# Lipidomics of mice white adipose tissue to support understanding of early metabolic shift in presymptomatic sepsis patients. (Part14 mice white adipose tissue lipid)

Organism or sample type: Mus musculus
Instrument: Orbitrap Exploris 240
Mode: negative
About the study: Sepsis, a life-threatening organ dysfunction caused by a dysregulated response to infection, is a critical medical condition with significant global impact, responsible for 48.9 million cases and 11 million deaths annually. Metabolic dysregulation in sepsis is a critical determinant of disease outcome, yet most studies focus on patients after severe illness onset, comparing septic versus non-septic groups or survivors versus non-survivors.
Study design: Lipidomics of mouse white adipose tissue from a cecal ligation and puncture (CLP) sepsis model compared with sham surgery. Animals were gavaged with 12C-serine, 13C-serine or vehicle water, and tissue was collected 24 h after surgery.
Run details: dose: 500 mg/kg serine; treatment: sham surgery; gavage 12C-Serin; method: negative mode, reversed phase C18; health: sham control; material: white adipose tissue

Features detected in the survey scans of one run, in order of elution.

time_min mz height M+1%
2.19 785.426 1.0e5 -
2.19 518.832 1.0e5 -
2.19 643.184 1.0e5 -
2.20 297.153 6.8e5 23
2.20 604.150 5.9e5 28
2.20 735.520 5.2e5 41
2.20 672.136 5.1e5 26
2.20 265.148 4.7e5 20
2.20 277.184 4.2e5 15
2.20 542.179 3.4e5 30
2.20 429.195 3.0e5 37
2.20 683.504 2.9e5 46
2.20 291.200 2.7e5 -
2.20 429.266 2.4e5 35
2.20 293.179 2.4e5 25
2.20 248.900 2.3e5 -
2.20 1358.054 2.2e5 70
2.20 305.216 2.1e5 -
2.20 309.174 1.9e5 -
2.20 751.514 1.8e5 -
2.20 373.045 1.8e5 -
2.20 310.931 1.7e5 -
2.20 725.493 1.6e5 53
2.20 620.122 1.5e5 -
2.20 787.426 1.4e5 -
2.20 508.876 1.4e5 -
2.20 310.870 1.4e5 -
2.20 997.809 1.4e5 56
2.20 903.385 1.3e5 41
2.20 353.200 1.3e5 -
2.20 322.887 1.2e5 -
2.20 378.918 1.1e5 -
2.20 427.287 1.1e5 -
2.20 610.167 1.1e5 -
2.20 337.205 1.1e5 -
2.20 784.424 1.0e5 -
2.20 486.192 1.0e5 -
2.20 786.428 9.8e4 -
2.20 367.243 9.8e4 -
2.20 375.275 9.7e4 -
